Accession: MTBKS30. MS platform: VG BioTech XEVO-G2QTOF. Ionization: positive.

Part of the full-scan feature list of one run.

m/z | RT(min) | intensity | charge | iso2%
127.074 | 3.00 | 1.9e2 | - | -
143.040 | 3.00 | 1.6e2 | - | -
518.122 | 3.00 | 1.5e2 | - | -
147.028 | 3.00 | 1.2e2 | - | -
613.185 | 3.01 | 3.9e2 | - | -
158.002 | 3.01 | 3.4e2 | - | -
594.242 | 3.01 | 3.1e2 | - | -
167.105 | 3.01 | 1.3e2 | - | -
661.170 | 3.02 | 3.2e2 | - | -
180.101 | 3.02 | 1.8e2 | - | -
186.957 | 3.02 | 1.4e2 | - | -
659.175 | 3.02 | 1.3e2 | - | -
111.020 | 3.02 | 3.6e2 | - | -
403.096 | 3.02 | 2.3e2 | - | -
154.987 | 3.02 | 1.6e2 | - | -
202.949 | 3.02 | 1.5e2 | - | -
487.119 | 3.02 | 1.2e2 | - | -
318.158 | 3.03 | 4.0e2 | - | -
261.125 | 3.03 | 2.0e2 | - | -
130.160 | 3.04 | 4.4e2 | - | -
443.225 | 3.04 | 3.6e2 | - | -
301.032 | 3.04 | 1.9e2 | - | -
113.961 | 3.04 | 1.6e2 | - | -
365.152 | 3.04 | 1.2e2 | - | -
348.130 | 3.04 | 1.2e2 | - | -
762.126 | 3.05 | 2.4e2 | - | -
377.085 | 3.05 | 2.3e2 | - | -
193.073 | 3.05 | 1.4e2 | - | -
191.143 | 3.07 | 3.8e2 | - | -
707.165 | 3.07 | 3.2e2 | - | -
764.122 | 3.07 | 2.9e2 | - | -
270.005 | 3.07 | 2.6e2 | - | -
1087.255 | 3.07 | 2.4e2 | 1 | -
523.725 | 3.07 | 2.4e2 | - | -
748.159 | 3.07 | 1.3e2 | - | -
601.089 | 3.09 | 3.7e2 | - | -
338.103 | 3.09 | 1.8e2 | - | -
157.048 | 3.09 | 1.8e2 | - | -
1415.362 | 3.09 | 1.6e2 | - | -
139.043 | 3.09 | 1.5e2 | - | -
454.019 | 3.10 | 2.3e2 | - | -
516.113 | 3.10 | 2.1e2 | - | -
387.201 | 3.15 | 2.7e2 | - | -
1115.171 | 3.15 | 1.6e2 | - | -
660.185 | 3.16 | 3.3e2 | - | -
498.008 | 3.16 | 3.1e2 | - | -
449.099 | 3.16 | 2.8e2 | - | -
472.244 | 3.16 | 2.1e2 | - | -
757.206 | 3.16 | 2.0e2 | - | -
270.009 | 3.17 | 2.5e2 | - | -
153.091 | 3.17 | 2.2e2 | - | -
724.217 | 3.17 | 1.3e2 | - | -
133.065 | 3.19 | 3.4e2 | - | -
110.020 | 3.19 | 3.1e2 | - | -
343.083 | 3.19 | 2.6e2 | - | -
451.210 | 3.19 | 1.9e2 | - | -
129.093 | 3.19 | 1.8e2 | - | -
175.150 | 3.19 | 1.5e2 | - | -
661.173 | 3.19 | 1.4e2 | - | -
454.007 | 3.19 | 1.3e2 | - | -
691.174 | 3.20 | 2.6e2 | - | -
515.116 | 3.20 | 2.2e2 | - | -
130.965 | 3.21 | 4.3e2 | - | -
693.209 | 3.21 | 3.4e2 | - | -
169.979 | 3.21 | 2.8e2 | - | -
663.192 | 3.21 | 2.0e2 | - | -
675.201 | 3.21 | 1.6e2 | 1 | -
89.506 | 3.21 | 1.2e2 | - | -
484.209 | 3.22 | 4.3e2 | - | -
127.076 | 3.22 | 3.6e2 | - | -
110.022 | 3.22 | 3.6e2 | - | -
641.157 | 3.22 | 2.5e2 | - | -
181.052 | 3.22 | 2.0e2 | - | -
710.184 | 3.22 | 1.8e2 | - | -
111.022 | 3.23 | 2.0e2 | - | -
202.950 | 3.23 | 1.9e2 | - | -
441.154 | 3.23 | 1.3e2 | - | -
130.968 | 3.24 | 3.6e2 | - | -
128.951 | 3.24 | 3.3e2 | - | -
217.152 | 3.24 | 3.1e2 | - | -
229.155 | 3.24 | 2.1e2 | - | -
330.481 | 3.24 | 2.1e2 | - | -
495.219 | 3.24 | 2.0e2 | - | -
123.079 | 3.24 | 1.6e2 | - | -
353.092 | 3.24 | 3.9e2 | - | -
210.147 | 3.24 | 3.1e2 | - | -
147.117 | 3.24 | 3.0e2 | - | -
425.157 | 3.24 | 2.8e2 | - | -
660.164 | 3.24 | 2.3e2 | - | -
448.221 | 3.27 | 3.6e2 | - | -
85.029 | 3.27 | 2.8e2 | - | -
442.129 | 3.27 | 2.6e2 | - | -
708.183 | 3.27 | 1.7e2 | - | -
408.185 | 3.27 | 1.7e2 | - | -
705.171 | 3.27 | 1.4e2 | - | -
314.066 | 3.28 | 2.3e2 | - | -
409.182 | 3.28 | 1.7e2 | - | -
145.049 | 3.28 | 1.6e2 | - | -
148.060 | 3.28 | 1.5e2 | - | -
375.147 | 3.28 | 1.4e2 | - | -
371.220 | 3.28 | 1.4e2 | - | -
295.105 | 3.29 | 2.8e2 | - | -
130.008 | 3.29 | 2.0e2 | - | -
102.013 | 3.29 | 2.0e2 | - | -
723.178 | 3.29 | 1.8e2 | - | -
147.929 | 3.29 | 1.5e2 | - | -
405.168 | 3.30 | 3.0e2 | - | -
302.123 | 3.30 | 2.9e2 | - | -
186.955 | 3.30 | 2.4e2 | - | -
140.070 | 3.30 | 2.1e2 | - | -
112.016 | 3.30 | 2.1e2 | - | -
129.017 | 3.30 | 1.6e2 | - | -
181.122 | 3.30 | 1.5e2 | - | -
343.080 | 3.31 | 2.9e2 | - | -
133.065 | 3.31 | 1.3e2 | - | -
182.079 | 3.32 | 4.1e2 | - | -
147.114 | 3.32 | 2.1e2 | - | -
308.091 | 3.32 | 1.6e2 | - | -
141.089 | 3.32 | 1.3e2 | - | -
594.267 | 3.32 | 1.2e2 | - | -
127.074 | 3.32 | 2.6e2 | - | -
183.098 | 3.32 | 2.1e2 | - | -
163.110 | 3.32 | 1.7e2 | - | -
131.049 | 3.32 | 1.7e2 | - | -
153.092 | 3.33 | 1.9e2 | - | -
307.090 | 3.33 | 1.8e2 | - | -
871.238 | 3.33 | 1.5e2 | - | -
130.050 | 3.33 | 1.2e2 | - | -
291.179 | 3.34 | 4.1e2 | - | -
425.084 | 3.34 | 3.9e2 | - | -
710.199 | 3.34 | 3.4e2 | - | -
343.175 | 3.34 | 2.3e2 | - | -
154.991 | 3.34 | 1.9e2 | - | -
224.069 | 3.34 | 1.9e2 | - | -
199.132 | 3.34 | 1.5e2 | - | -
705.158 | 3.34 | 1.4e2 | - | -
163.073 | 3.34 | 1.2e2 | - | -
137.059 | 3.35 | 1.5e2 | - | -
197.120 | 3.37 | 4.0e2 | - | -
475.179 | 3.37 | 2.0e2 | - | -
425.069 | 3.37 | 1.4e2 | - | -
89.506 | 3.37 | 1.3e2 | - | -
356.096 | 3.38 | 4.2e2 | - | -
145.027 | 3.38 | 3.7e2 | - | -
408.015 | 3.38 | 3.4e2 | - | -
371.208 | 3.38 | 1.8e2 | - | -
401.156 | 3.38 | 1.8e2 | - | -
181.124 | 3.38 | 1.6e2 | - | -
470.144 | 3.41 | 3.0e2 | - | -
470.160 | 3.41 | 2.8e2 | - | -
139.041 | 3.41 | 2.6e2 | - | -
761.091 | 3.41 | 2.1e2 | - | -
374.072 | 3.41 | 2.0e2 | - | -
1115.201 | 3.41 | 1.7e2 | - | -
175.061 | 3.43 | 3.7e2 | - | -
111.045 | 3.43 | 2.6e2 | - | -
110.016 | 3.43 | 2.0e2 | - | -
158.006 | 3.45 | 2.2e2 | - | -
709.203 | 3.46 | 4.5e2 | - | -
95.087 | 3.46 | 4.3e2 | - | -
149.930 | 3.46 | 1.5e2 | - | -
407.152 | 3.46 | 1.2e2 | - | -
151.150 | 3.47 | 3.8e2 | - | -
121.100 | 3.47 | 2.8e2 | - | -
515.121 | 3.47 | 2.6e2 | - | -
427.154 | 3.47 | 2.4e2 | - | -
210.159 | 3.47 | 2.0e2 | - | -
580.277 | 3.47 | 1.4e2 | - | -
440.113 | 3.49 | 3.3e2 | - | -
151.077 | 3.49 | 2.4e2 | - | -
137.098 | 3.49 | 2.1e2 | - | -
113.057 | 3.49 | 1.8e2 | - | -
535.137 | 3.51 | 3.5e2 | - | -
325.079 | 3.51 | 2.8e2 | - | -
451.124 | 3.54 | 3.0e2 | - | -
709.190 | 3.54 | 2.7e2 | - | -
227.127 | 3.54 | 2.0e2 | - | -
433.119 | 3.54 | 1.4e2 | - | -
145.050 | 3.54 | 1.3e2 | - | -
107.085 | 3.54 | 1.3e2 | - | -
355.111 | 3.56 | 3.3e2 | - | -
133.101 | 3.56 | 2.3e2 | - | -
871.220 | 3.56 | 2.0e2 | - | -
627.151 | 3.56 | 1.5e2 | 1 | -
186.958 | 3.57 | 3.0e2 | - | -
338.096 | 3.57 | 2.0e2 | - | -
167.110 | 3.57 | 1.8e2 | - | -
209.152 | 3.57 | 1.4e2 | - | -
173.132 | 3.58 | 4.3e2 | - | -
563.695 | 3.58 | 1.3e2 | - | -
400.218 | 3.58 | 3.0e2 | - | -
181.050 | 3.58 | 2.4e2 | - | -
207.062 | 3.59 | 2.2e2 | - | -
171.993 | 3.59 | 2.1e2 | - | -
387.141 | 3.59 | 1.9e2 | - | -
113.964 | 3.59 | 1.4e2 | - | -
368.176 | 3.59 | 3.6e2 | - | -
803.218 | 3.59 | 3.2e2 | - | -
421.144 | 3.59 | 3.1e2 | - | -
760.302 | 3.59 | 2.1e2 | - | -
